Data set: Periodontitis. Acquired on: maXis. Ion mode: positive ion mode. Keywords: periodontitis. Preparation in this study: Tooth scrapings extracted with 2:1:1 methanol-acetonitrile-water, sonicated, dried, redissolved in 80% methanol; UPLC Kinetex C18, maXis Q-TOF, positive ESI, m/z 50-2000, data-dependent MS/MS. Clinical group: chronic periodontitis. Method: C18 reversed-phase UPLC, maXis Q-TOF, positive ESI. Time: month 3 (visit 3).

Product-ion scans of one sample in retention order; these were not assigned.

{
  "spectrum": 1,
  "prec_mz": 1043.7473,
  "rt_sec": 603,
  "ms2": [[328.2315,49],[341.2294,89],[627.7344,63],[679.5262,61],[680.4990,64],[681.5172,70],[685.4331,1000],[686.4368,462],[687.3124,113],[687.4387,87],[688.3270,122],[688.4512,101],[691.3150,42],[1043.7344,49]]
}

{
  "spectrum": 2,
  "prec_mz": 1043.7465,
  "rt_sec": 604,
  "ms2": [[327.2323,73],[681.5211,43],[685.4330,1000],[686.4413,529],[687.3138,108],[687.4498,196],[688.3257,128],[688.4544,57]]
}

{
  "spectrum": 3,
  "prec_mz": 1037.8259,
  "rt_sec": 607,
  "ms2": [[321.2100,199],[323.2248,139],[327.2272,227],[339.2245,245],[341.2343,355],[342.2469,125],[359.2465,299],[377.2495,131],[679.5148,1000],[680.5210,410],[681.5199,144],[685.4337,925],[686.4343,203],[1037.8276,235]]
}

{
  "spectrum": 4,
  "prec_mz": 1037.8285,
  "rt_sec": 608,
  "ms2": [[321.2092,170],[323.2286,133],[327.2272,155],[339.2216,306],[341.2364,190],[357.2304,133],[359.2468,203],[397.2635,110],[413.2481,100],[679.5185,1000],[680.5189,258],[681.5217,155],[685.4378,649],[1037.8228,280]]
}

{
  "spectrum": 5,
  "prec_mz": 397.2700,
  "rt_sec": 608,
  "ms2": [[112.0285,45],[131.0012,120],[149.0119,34],[223.0482,51],[245.1538,36],[323.2272,97],[341.2372,123],[342.2399,43],[359.2464,102],[360.2538,33],[378.2900,1000],[378.7919,536],[379.2899,134],[387.2999,35]]
}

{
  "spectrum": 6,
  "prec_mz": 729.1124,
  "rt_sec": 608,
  "ms2": [[184.0698,126],[237.1697,380],[238.1616,128],[267.2766,141],[370.3011,595],[370.8004,489],[371.2997,141],[399.2938,175],[549.4533,762],[549.9550,1000],[550.4567,353],[550.9510,294],[685.4377,561],[686.4370,169]]
}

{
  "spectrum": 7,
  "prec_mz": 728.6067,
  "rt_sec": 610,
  "ms2": [[237.1696,186],[362.2962,185],[370.2995,418],[370.8009,240],[371.1658,129],[371.2997,182],[381.2903,121],[399.2948,199],[549.4552,677],[549.9571,447],[550.4551,330],[550.9562,223],[685.4341,1000],[686.4402,438]]
}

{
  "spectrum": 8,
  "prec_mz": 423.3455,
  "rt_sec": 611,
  "ms2": [[112.0249,89],[149.0121,59],[161.0286,75],[221.0520,96],[331.2150,55],[359.2491,107],[378.2799,51],[381.3066,80],[383.7852,79],[397.7622,69],[423.3430,1000]]
}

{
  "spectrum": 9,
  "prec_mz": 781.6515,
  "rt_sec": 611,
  "ms2": [[161.0281,83],[184.0756,77],[341.3030,79],[376.8981,123],[381.3012,105],[382.3100,108],[423.3448,1000],[424.3503,416],[427.2978,86],[428.2873,90],[576.9120,91],[577.9315,107],[739.5980,103],[779.5768,111]]
}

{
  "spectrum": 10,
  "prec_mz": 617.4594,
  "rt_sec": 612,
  "ms2": [[256.2635,339],[295.0894,90],[341.2386,120],[341.3052,129],[359.3150,102],[381.3059,82],[393.8589,87],[398.2837,87],[471.1802,86],[473.9859,79],[503.8130,83],[601.1949,89],[615.4533,83],[617.4579,1000]]
}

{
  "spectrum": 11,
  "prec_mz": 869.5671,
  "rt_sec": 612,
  "ms2": [[208.1448,100],[381.3026,598],[382.2991,156],[391.2088,222],[392.2232,104],[409.2195,271],[465.2474,1000],[466.2555,149],[483.2672,154],[511.2570,494],[512.2662,123],[513.1858,114],[592.8228,94],[777.5582,119]]
}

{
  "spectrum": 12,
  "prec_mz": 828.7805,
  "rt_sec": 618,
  "ms2": [[184.0757,42],[359.2466,31],[418.8992,44],[466.4645,44],[466.5346,1000],[467.1965,36],[467.5375,456],[468.5464,104],[473.3282,32]]
}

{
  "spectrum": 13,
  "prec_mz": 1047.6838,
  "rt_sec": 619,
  "ms2": [[381.2971,102],[385.2337,226],[386.2364,128],[483.9915,56],[685.4320,1000],[685.5790,38],[685.6486,46],[686.4380,768],[687.4377,153],[688.4546,38],[703.4694,40],[781.6718,56],[1044.7279,118],[1047.6740,179]]
}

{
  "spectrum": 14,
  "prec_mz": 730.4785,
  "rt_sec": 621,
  "ms2": [[146.9780,165],[184.0750,762],[185.0807,165],[371.1600,137],[378.2796,104],[589.5217,143],[633.4774,102],[685.4324,152],[686.4390,173],[727.4409,102],[727.5155,152],[727.9993,146],[728.5036,109],[730.4761,1000]]
}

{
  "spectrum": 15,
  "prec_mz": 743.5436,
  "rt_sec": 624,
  "ms2": [[184.0758,58],[195.0074,47],[287.1249,80],[355.7372,51],[381.2988,305],[382.3022,186],[385.2355,1000],[386.2394,272],[387.2394,64],[407.1246,69],[566.3067,52],[703.4719,41],[708.4592,80],[741.4512,48]]
}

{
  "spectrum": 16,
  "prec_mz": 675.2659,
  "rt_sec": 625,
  "ms2": [[147.1174,33],[359.2384,36],[389.2704,30],[407.1429,865],[408.1443,249],[408.2211,31],[409.1475,43],[410.1392,35],[425.1564,49],[462.8214,30],[466.8088,33],[537.4875,35],[559.1260,34],[675.2633,1000]]
}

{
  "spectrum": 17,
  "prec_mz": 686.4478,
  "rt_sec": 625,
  "ms2": [[184.0741,68],[205.1944,81],[578.2852,75],[644.4618,71],[683.4167,117],[683.4686,82],[683.9826,53],[684.4177,60],[686.4490,1000]]
}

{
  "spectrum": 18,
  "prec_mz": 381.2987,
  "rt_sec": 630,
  "ms2": [[136.9307,45],[164.0917,57],[180.0126,53],[191.1156,56],[295.1914,38],[313.2161,102],[350.2856,53],[364.2910,61],[378.7862,52],[379.2884,49],[381.2978,1000]]
}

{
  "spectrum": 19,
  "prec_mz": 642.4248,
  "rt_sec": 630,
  "ms2": [[223.0910,56],[240.9293,88],[243.1445,60],[286.9232,41],[558.5247,59],[594.8052,76],[624.0581,58],[639.9235,48],[640.4012,94],[640.5634,42],[642.4229,1000]]
}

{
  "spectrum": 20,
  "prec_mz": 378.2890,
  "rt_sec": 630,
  "ms2": [[188.9854,335],[335.2247,249],[378.2910,1000]]
}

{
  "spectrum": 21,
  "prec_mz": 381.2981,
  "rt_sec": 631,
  "ms2": [[295.1954,108],[313.1949,79],[313.2301,49],[331.2131,46],[381.2971,1000]]
}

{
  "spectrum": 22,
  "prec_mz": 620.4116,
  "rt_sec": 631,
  "ms2": [[264.1612,83],[472.2905,71],[562.1400,84],[578.2568,74],[617.4680,58],[618.4608,91],[620.4153,1000]]
}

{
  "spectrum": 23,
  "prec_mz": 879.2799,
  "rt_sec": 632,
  "ms2": [[116.0500,47],[172.1145,142],[173.1178,46],[286.0295,57],[287.0406,45],[288.0321,54],[331.2383,32],[471.1060,1000],[472.1055,262],[473.1047,561],[473.1673,45],[474.1051,167],[475.1035,89],[535.2863,33]]
}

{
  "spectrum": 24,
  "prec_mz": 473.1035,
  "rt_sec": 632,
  "ms2": [[116.0530,469],[117.0509,62],[118.0472,95],[128.1419,74],[172.1158,706],[173.1218,77],[174.1133,95],[208.0767,43],[211.1363,48],[286.0344,120],[288.0312,75],[471.1052,1000],[471.3644,41],[473.0992,651]]
}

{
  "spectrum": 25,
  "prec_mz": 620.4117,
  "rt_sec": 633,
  "ms2": [[228.1538,48],[313.2122,52],[600.8824,51],[617.4543,57],[617.9196,54],[618.4655,31],[620.4079,1000]]
}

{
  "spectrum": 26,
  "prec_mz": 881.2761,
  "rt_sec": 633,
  "ms2": [[116.0532,105],[146.9919,56],[172.1144,307],[173.1209,86],[174.1127,60],[286.0350,87],[288.0321,103],[471.1034,1000],[472.1070,348],[473.1023,820],[474.1047,216],[475.0995,148],[476.1269,63],[878.5204,57]]
}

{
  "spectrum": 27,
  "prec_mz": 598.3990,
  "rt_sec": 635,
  "ms2": [[177.1199,23],[199.1269,28],[383.7042,26],[441.3816,27],[502.8278,27],[595.3812,55],[595.9063,33],[596.3585,20],[596.5929,19],[598.3986,1000]]
}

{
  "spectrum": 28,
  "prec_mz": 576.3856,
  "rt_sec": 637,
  "ms2": [[284.8877,40],[371.1583,25],[394.9019,38],[460.8150,28],[528.8179,27],[533.2366,40],[573.4268,42],[573.5120,25],[574.4525,44],[576.3863,1000]]
}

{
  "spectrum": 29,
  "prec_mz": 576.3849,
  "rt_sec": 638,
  "ms2": [[240.9145,22],[330.8793,16],[392.8604,30],[460.8451,16],[510.8094,22],[514.8445,23],[573.3793,17],[573.4188,19],[573.5629,15],[574.3828,20],[574.4789,24],[576.3846,1000]]
}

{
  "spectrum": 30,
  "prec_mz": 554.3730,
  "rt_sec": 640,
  "ms2": [[102.0687,34],[205.2084,37],[220.9354,31],[240.9183,32],[261.9803,37],[330.8864,43],[551.3659,37],[551.6326,45],[552.3185,30],[552.3890,56],[552.4691,45],[552.6188,45],[552.7682,30],[554.3711,1000]]
}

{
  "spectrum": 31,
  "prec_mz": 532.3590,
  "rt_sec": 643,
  "ms2": [[166.0847,31],[368.7491,39],[416.9119,34],[471.1975,36],[507.5740,35],[521.8616,28],[529.4046,60],[530.1956,43],[530.3354,26],[530.4149,53],[532.3567,1000]]
}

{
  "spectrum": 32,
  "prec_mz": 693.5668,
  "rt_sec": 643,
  "ms2": [[109.1023,70],[115.0358,58],[184.0713,135],[326.2940,52],[341.2332,89],[342.8827,60],[353.2701,100],[367.3170,115],[368.3062,64],[384.2137,62],[690.5357,80],[691.3321,57],[691.5182,109],[693.5640,1000]]
}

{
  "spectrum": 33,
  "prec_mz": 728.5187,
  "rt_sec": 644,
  "ms2": [[184.0721,175],[367.3188,204],[368.3190,121],[381.2961,202],[382.3037,65],[577.5149,77],[669.4272,42],[685.4364,1000],[685.5530,43],[686.4355,355],[687.4404,99],[688.4349,48],[724.5466,43],[728.5190,113]]
}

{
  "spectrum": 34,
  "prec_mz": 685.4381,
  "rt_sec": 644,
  "ms2": [[124.9992,11],[184.0736,22],[201.1272,12],[262.2502,12],[263.2491,11],[323.2261,12],[329.2405,36],[330.2426,13],[384.2067,13],[532.3729,28],[532.8531,17],[683.4470,12],[683.4862,13],[685.4360,1000]]
}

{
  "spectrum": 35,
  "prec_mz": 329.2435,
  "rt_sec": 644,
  "ms2": [[268.2747,73],[285.2824,70],[286.2842,140],[287.2859,53],[289.1588,80],[305.2803,47],[327.1552,74],[329.2427,1000]]
}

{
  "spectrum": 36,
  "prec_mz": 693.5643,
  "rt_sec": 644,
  "ms2": [[115.0397,49],[181.0362,60],[185.0802,64],[208.0401,68],[211.0993,67],[313.2813,46],[342.2503,47],[353.2659,69],[412.7852,64],[437.2114,76],[608.4914,58],[691.4320,75],[691.5329,122],[693.5659,1000]]
}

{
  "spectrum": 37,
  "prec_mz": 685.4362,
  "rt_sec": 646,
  "ms2": [[184.0779,23],[262.2556,33],[329.2422,94],[359.2483,23],[502.9792,28],[504.4759,27],[505.4808,30],[532.3458,32],[532.8485,43],[666.5195,33],[669.5659,25],[682.4904,24],[683.4337,30],[685.4354,1000]]
}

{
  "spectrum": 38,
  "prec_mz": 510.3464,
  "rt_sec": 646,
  "ms2": [[285.3264,45],[351.7351,45],[372.1791,38],[499.3330,50],[507.3774,46],[508.3169,69],[508.5788,398],[510.3466,1000]]
}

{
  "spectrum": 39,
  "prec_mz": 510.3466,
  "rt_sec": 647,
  "ms2": [[172.1138,43],[313.2717,48],[439.1584,32],[450.4969,49],[465.2486,39],[507.3134,48],[507.3942,30],[508.3727,61],[508.5810,755],[510.3434,1000]]
}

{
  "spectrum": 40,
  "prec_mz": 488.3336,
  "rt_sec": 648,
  "ms2": [[145.0643,60],[198.1423,61],[222.9075,70],[240.9182,91],[240.9502,55],[280.9129,62],[312.8832,59],[342.2269,55],[359.2459,65],[383.1906,62],[444.8826,55],[485.3765,86],[486.3770,64],[488.3308,1000]]
}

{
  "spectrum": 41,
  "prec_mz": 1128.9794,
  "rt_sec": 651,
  "ms2": [[466.5364,1000],[467.5350,249],[1126.7603,52],[1128.9712,85]]
}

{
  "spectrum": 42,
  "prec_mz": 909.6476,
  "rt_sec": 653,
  "ms2": [[205.1659,53],[240.9138,53],[330.2472,80],[522.6265,59],[671.5168,56],[702.7299,58],[909.6516,1000]]
}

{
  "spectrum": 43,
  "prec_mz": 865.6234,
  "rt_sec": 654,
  "ms2": [[95.0861,37],[203.1626,49],[402.8569,37],[412.7723,42],[534.4489,39],[729.4998,26],[779.5027,30],[825.1462,25],[862.5289,79],[865.6223,1000]]
}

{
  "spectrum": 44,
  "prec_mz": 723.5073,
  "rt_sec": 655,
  "ms2": [[123.1184,80],[184.0725,173],[381.2919,80],[579.5328,82],[583.6298,80],[592.3919,86],[685.4335,1000],[685.5428,105],[686.4337,207],[687.4464,101],[720.4644,80],[720.5415,228],[720.5748,136],[721.5621,134]]
}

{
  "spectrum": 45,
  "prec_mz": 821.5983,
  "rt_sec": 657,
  "ms2": [[161.1102,27],[162.1147,26],[261.1893,33],[355.2575,42],[480.8010,30],[495.7968,31],[552.5342,46],[553.5443,29],[559.3046,37],[579.9648,36],[803.5350,33],[819.5720,34],[819.6872,30],[821.5951,1000]]
}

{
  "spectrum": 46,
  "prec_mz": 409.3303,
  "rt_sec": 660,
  "ms2": [[112.0319,23],[131.0134,16],[223.0399,17],[301.1358,58],[369.2722,36],[371.1654,17],[387.2686,29],[406.3220,16],[407.8261,23],[409.3290,1000]]
}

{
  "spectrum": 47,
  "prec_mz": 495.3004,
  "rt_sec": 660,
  "ms2": [[158.9643,48],[204.9810,33],[226.9497,47],[362.9239,53],[455.1332,23],[455.3334,36],[492.5504,47],[495.2997,1000]]
}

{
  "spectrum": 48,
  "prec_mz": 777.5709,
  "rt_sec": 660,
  "ms2": [[113.0717,40],[341.1858,50],[385.2203,34],[390.3036,39],[393.2979,57],[394.3033,40],[395.2997,64],[414.2650,54],[495.3327,49],[774.3957,50],[777.5733,1000]]
}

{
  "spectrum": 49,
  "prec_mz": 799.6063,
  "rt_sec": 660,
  "ms2": [[171.0087,11],[184.0687,12],[189.0188,24],[301.1401,107],[302.1423,30],[409.3296,220],[410.3319,126],[411.3370,40],[412.3397,11],[413.2662,1000],[414.2696,176],[415.2749,28],[431.2769,17],[797.7291,11]]
}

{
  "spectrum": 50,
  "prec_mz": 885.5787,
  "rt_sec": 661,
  "ms2": [[226.9525,52],[301.1352,61],[409.3307,29],[413.2651,316],[414.2711,103],[492.5483,30],[494.5630,63],[495.2997,1000],[496.3026,332],[496.5712,26],[497.3095,83],[498.9007,39],[821.5988,32],[885.5784,43]]
}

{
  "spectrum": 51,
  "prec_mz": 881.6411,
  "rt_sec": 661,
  "ms2": [[217.1073,41],[223.1714,36],[301.1536,44],[362.9348,44],[409.3316,68],[413.2658,188],[451.3757,173],[452.3770,82],[453.3671,41],[494.5677,46],[495.2996,1000],[496.3048,320],[497.3060,113],[811.5781,41]]
}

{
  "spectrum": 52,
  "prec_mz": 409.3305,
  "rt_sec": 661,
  "ms2": [[109.0980,31],[112.0816,22],[149.0121,17],[221.1760,24],[301.1502,18],[369.2736,29],[370.2751,26],[371.1685,15],[406.3046,17],[406.8254,36],[407.2095,22],[409.3294,1000]]
}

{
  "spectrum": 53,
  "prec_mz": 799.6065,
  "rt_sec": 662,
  "ms2": [[138.0987,22],[189.0167,45],[301.1423,106],[302.1507,35],[409.3282,222],[410.3323,109],[411.3357,48],[413.2666,1000],[413.3560,19],[414.2684,242],[415.2709,108],[723.2260,24],[733.5425,29],[796.5085,27]]
}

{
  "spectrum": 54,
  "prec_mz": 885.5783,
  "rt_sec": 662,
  "ms2": [[213.9021,71],[226.9475,67],[286.9847,57],[302.1409,73],[409.3377,72],[413.2638,289],[451.3799,86],[494.5601,71],[495.2975,1000],[496.3022,433],[497.3144,115],[497.3879,68],[882.5479,56],[885.5884,143]]
}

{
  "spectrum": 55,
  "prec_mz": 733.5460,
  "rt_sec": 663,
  "ms2": [[184.0760,135],[346.8933,27],[399.2124,42],[409.3418,29],[466.5200,36],[592.5295,29],[645.7340,38],[730.5677,25],[733.5409,1000]]
}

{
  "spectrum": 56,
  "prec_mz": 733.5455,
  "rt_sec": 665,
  "ms2": [[95.0845,61],[184.0738,142],[185.0801,97],[330.2615,79],[547.4744,48],[579.0217,77],[618.7488,58],[632.7818,73],[663.5759,50],[731.5458,47],[733.5433,1000]]
}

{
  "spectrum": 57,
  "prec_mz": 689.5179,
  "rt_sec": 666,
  "ms2": [[158.9684,21],[184.0737,45],[198.0558,20],[226.9563,25],[242.9408,19],[264.2630,19],[282.2774,30],[413.2650,25],[524.5002,31],[551.5002,23],[552.5340,26],[686.4384,60],[687.4431,25],[689.5148,1000]]
}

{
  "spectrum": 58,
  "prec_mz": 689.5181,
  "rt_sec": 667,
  "ms2": [[158.9628,30],[184.0736,120],[185.0764,55],[280.9158,38],[301.1416,30],[549.4998,38],[619.5452,38],[620.2433,37],[633.3674,37],[641.8317,29],[686.4388,88],[686.5397,55],[687.4586,87],[689.5166,1000]]
}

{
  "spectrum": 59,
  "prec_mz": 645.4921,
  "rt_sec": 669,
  "ms2": [[173.1158,36],[239.2406,37],[240.9247,28],[330.8852,41],[414.3333,34],[432.8571,48],[535.8262,23],[596.8428,24],[642.3907,23],[642.9233,26],[643.3682,29],[643.4257,24],[645.4902,1000]]
}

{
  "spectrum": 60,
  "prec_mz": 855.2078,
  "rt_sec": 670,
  "ms2": [[158.9635,60],[283.0213,83],[466.5351,224],[467.5359,101],[495.2816,52],[552.5335,53],[577.5223,66],[604.8771,49],[619.3867,52],[631.3292,141],[719.5568,52],[724.5026,47],[853.5020,52],[855.2076,1000]]
}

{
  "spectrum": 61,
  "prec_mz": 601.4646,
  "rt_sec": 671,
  "ms2": [[562.2151,65],[598.4123,96],[599.3818,89],[599.5532,45],[599.9108,48],[601.4659,1000]]
}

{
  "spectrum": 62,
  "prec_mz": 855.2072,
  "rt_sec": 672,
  "ms2": [[146.9815,27],[226.9447,32],[283.0277,41],[301.0602,26],[420.8193,37],[466.5338,50],[552.5298,54],[631.3307,72],[664.2346,26],[724.5002,26],[781.7340,27],[852.5258,28],[853.5850,31],[855.2072,1000]]
}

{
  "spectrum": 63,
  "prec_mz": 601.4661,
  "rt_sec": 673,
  "ms2": [[129.9881,63],[285.8501,41],[322.8599,31],[364.8237,36],[598.4055,40],[601.4648,1000]]
}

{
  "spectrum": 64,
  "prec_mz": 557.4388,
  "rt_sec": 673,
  "ms2": [[226.9509,76],[240.9167,73],[288.9133,56],[312.8744,120],[366.6857,71],[376.8972,78],[466.8695,109],[554.3643,70],[554.8707,52],[557.4352,1000]]
}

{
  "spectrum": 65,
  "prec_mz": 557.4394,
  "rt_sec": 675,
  "ms2": [[158.9629,25],[240.9172,52],[242.9144,38],[280.9190,27],[308.9077,27],[312.8731,44],[380.8368,32],[444.8747,43],[466.8664,22],[554.3572,27],[554.5340,23],[554.8616,51],[555.3644,24],[557.4370,1000]]
}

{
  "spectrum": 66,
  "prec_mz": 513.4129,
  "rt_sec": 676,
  "ms2": [[172.1191,46],[222.9019,35],[308.9052,34],[342.8444,38],[364.8234,38],[401.8466,49],[471.0956,39],[510.5876,80],[510.8474,93],[511.3451,53],[511.5985,78],[513.4108,1000]]
}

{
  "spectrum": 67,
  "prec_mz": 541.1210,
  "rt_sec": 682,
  "ms2": [[198.9662,61],[371.2998,60],[431.4051,63],[538.5543,72],[539.2562,43],[539.2998,105],[539.4060,75],[541.1179,1000]]
}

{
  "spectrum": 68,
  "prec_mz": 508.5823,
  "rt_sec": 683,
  "ms2": [[129.9926,31],[142.9385,59],[222.9007,25],[226.9478,27],[240.9180,44],[256.3021,31],[301.8159,31],[328.8481,25],[439.1560,38],[441.3028,44],[471.1130,22],[492.5539,23],[506.3120,21],[508.5807,1000]]
}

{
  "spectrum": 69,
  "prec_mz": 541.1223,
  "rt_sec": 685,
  "ms2": [[129.9870,11],[284.2943,15],[420.8115,10],[537.6102,13],[538.5341,26],[539.5439,12],[541.1198,1000]]
}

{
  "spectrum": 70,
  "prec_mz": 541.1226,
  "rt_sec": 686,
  "ms2": [[149.0435,11],[167.0531,11],[169.0489,12],[227.0411,13],[300.0776,21],[344.9685,13],[382.1119,13],[471.1071,13],[505.0874,18],[512.3886,13],[538.5273,17],[538.5831,11],[539.5667,18],[541.1207,1000]]
}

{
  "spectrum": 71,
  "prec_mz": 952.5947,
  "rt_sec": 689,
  "ms2": [[159.0011,102],[189.0153,91],[657.7101,66],[693.6757,63],[696.7616,55],[858.5814,63],[884.6072,1000],[885.6093,374],[886.5982,224],[887.6060,63],[888.6342,65],[906.5808,133],[907.5916,74],[952.5912,256]]
}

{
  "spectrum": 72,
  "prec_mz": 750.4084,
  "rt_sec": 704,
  "ms2": [[125.0078,29],[271.2280,23],[452.8211,25],[497.3029,35],[693.3545,52],[694.3553,41],[695.3414,33],[709.3790,1000],[710.3813,544],[711.3748,570],[712.3816,178],[713.3878,32],[746.4985,23],[748.4993,33]]
}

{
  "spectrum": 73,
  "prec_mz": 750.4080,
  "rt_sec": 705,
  "ms2": [[226.9525,31],[497.3055,26],[498.3080,27],[653.3121,39],[654.3188,24],[693.3513,107],[694.3529,36],[695.3527,29],[696.3514,26],[709.3809,1000],[710.3848,456],[711.3783,463],[712.3807,201],[713.3846,41]]
}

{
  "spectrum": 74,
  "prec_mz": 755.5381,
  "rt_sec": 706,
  "ms2": [[184.0744,131],[271.9193,77],[334.0815,82],[497.3101,107],[497.3698,129],[525.3462,76],[591.5591,81],[710.3789,273],[711.3803,1000],[712.3738,390],[713.3829,197],[714.3928,64],[753.5475,337],[755.5444,95]]
}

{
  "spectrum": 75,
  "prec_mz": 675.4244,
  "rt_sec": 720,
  "ms2": [[147.1259,13],[158.9675,12],[184.0732,23],[197.9741,11],[218.9195,15],[226.9450,12],[263.1260,11],[265.9657,19],[419.1852,20],[515.3025,10],[541.3466,12],[672.5351,20],[673.4999,11],[675.4220,1000]]
}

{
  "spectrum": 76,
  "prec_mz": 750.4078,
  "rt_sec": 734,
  "ms2": [[142.9500,32],[301.2079,35],[305.9131,27],[437.7690,24],[615.4670,25],[654.3301,28],[693.3452,38],[695.3401,44],[695.7872,25],[709.3780,1000],[710.3795,453],[711.3787,476],[712.3825,202],[750.4056,40]]
}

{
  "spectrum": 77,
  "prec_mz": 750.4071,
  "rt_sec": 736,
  "ms2": [[216.9316,30],[333.0752,38],[538.4693,34],[653.3149,40],[685.7729,39],[693.3562,65],[695.3450,48],[696.3427,29],[709.3784,1000],[710.3799,500],[711.3751,518],[712.3776,259],[713.3851,50],[748.5650,35]]
}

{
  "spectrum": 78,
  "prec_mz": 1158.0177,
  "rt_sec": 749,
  "ms2": [[494.5657,1000],[495.5670,239],[496.5742,105],[841.0906,58],[1106.1351,43],[1158.0009,112]]
}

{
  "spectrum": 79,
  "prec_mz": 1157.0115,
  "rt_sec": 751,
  "ms2": [[226.9510,31],[480.5465,25],[494.5648,1000],[495.4789,32],[495.5674,379],[496.5707,121],[497.5775,27],[498.8904,45],[775.9174,39],[879.4282,37],[951.6524,47],[1157.0022,198]]
}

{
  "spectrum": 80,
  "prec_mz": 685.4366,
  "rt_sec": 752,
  "ms2": [[87.8615,24],[223.0847,23],[226.9460,52],[285.2407,28],[436.7961,24],[522.5927,32],[561.7666,26],[610.7991,26],[618.5143,42],[619.5286,91],[620.5222,62],[655.4604,26],[683.4125,25],[685.4351,1000]]
}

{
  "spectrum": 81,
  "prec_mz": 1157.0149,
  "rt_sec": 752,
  "ms2": [[226.9532,24],[430.9038,26],[477.2381,21],[494.5655,1000],[494.7976,14],[495.1846,24],[495.5684,364],[496.5708,51],[498.9113,30],[817.7745,24],[846.1318,15],[1112.6118,18],[1120.8492,23],[1157.0022,109]]
}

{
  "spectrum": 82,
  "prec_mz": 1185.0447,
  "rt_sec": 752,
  "ms2": [[344.2480,58],[498.9009,72],[522.5958,1000],[522.9164,64],[523.5984,519],[524.6006,112],[676.2655,66],[685.4218,38],[712.4938,38],[760.6807,60],[1096.5883,55],[1185.0361,179]]
}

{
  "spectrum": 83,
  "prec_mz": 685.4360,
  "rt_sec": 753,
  "ms2": [[226.9538,116],[303.1834,33],[420.8677,27],[443.2543,41],[547.3000,30],[596.8485,45],[617.4866,35],[619.5211,173],[620.5198,32],[620.8048,27],[685.4332,1000]]
}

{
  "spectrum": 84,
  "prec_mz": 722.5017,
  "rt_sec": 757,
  "ms2": [[146.9821,54],[158.9622,89],[226.9537,141],[344.8543,64],[494.5662,57],[515.8864,46],[591.4733,67],[651.7709,51],[652.7686,63],[670.5337,69],[685.4324,1000],[686.4327,313],[720.5038,98],[722.5035,103]]
}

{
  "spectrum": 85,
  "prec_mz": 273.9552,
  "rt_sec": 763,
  "ms2": [[140.9167,269],[158.9287,861],[176.9410,323],[186.9225,372],[204.8898,97],[214.9183,989],[215.9169,92],[217.9370,151],[222.9457,115],[232.9285,1000],[235.9373,155],[237.9332,116],[250.9405,456],[253.9425,121]]
}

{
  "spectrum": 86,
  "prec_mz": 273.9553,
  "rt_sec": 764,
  "ms2": [[140.9175,316],[158.9272,895],[176.9378,200],[180.9470,129],[181.9202,162],[182.9113,116],[186.9236,192],[190.9469,121],[214.9169,974],[215.9244,140],[216.9205,115],[232.9299,1000],[250.9402,769],[267.9208,155]]
}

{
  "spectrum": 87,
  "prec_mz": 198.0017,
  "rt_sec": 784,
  "ms2": [[106.9922,167],[120.9546,369],[122.9498,163],[138.9635,1000],[140.9625,254],[156.9713,742],[158.0017,137],[158.9666,365],[170.9610,90],[174.9798,841],[175.9813,95],[176.9793,260],[179.9916,259],[198.0012,343]]
}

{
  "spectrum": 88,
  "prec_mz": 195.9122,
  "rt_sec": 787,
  "ms2": [[106.9963,208],[116.9294,146],[120.9520,511],[138.9626,1000],[145.9559,137],[156.9700,800],[161.9578,127],[163.9751,142],[170.9632,165],[172.9699,157],[174.9792,932],[175.9737,142],[179.9890,480],[192.9827,143]]
}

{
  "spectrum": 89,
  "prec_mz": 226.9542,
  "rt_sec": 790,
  "ms2": [[120.9599,168],[138.9657,196],[145.9275,105],[156.9749,279],[163.9413,104],[166.9544,320],[174.9853,268],[179.9525,119],[184.1263,103],[184.9683,1000],[186.9567,416],[204.9676,132],[207.9883,323],[210.9345,101]]
}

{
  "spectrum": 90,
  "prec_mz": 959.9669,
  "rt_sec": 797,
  "ms2": [[145.1271,79],[778.9510,62],[855.1303,59],[959.9675,1000]]
}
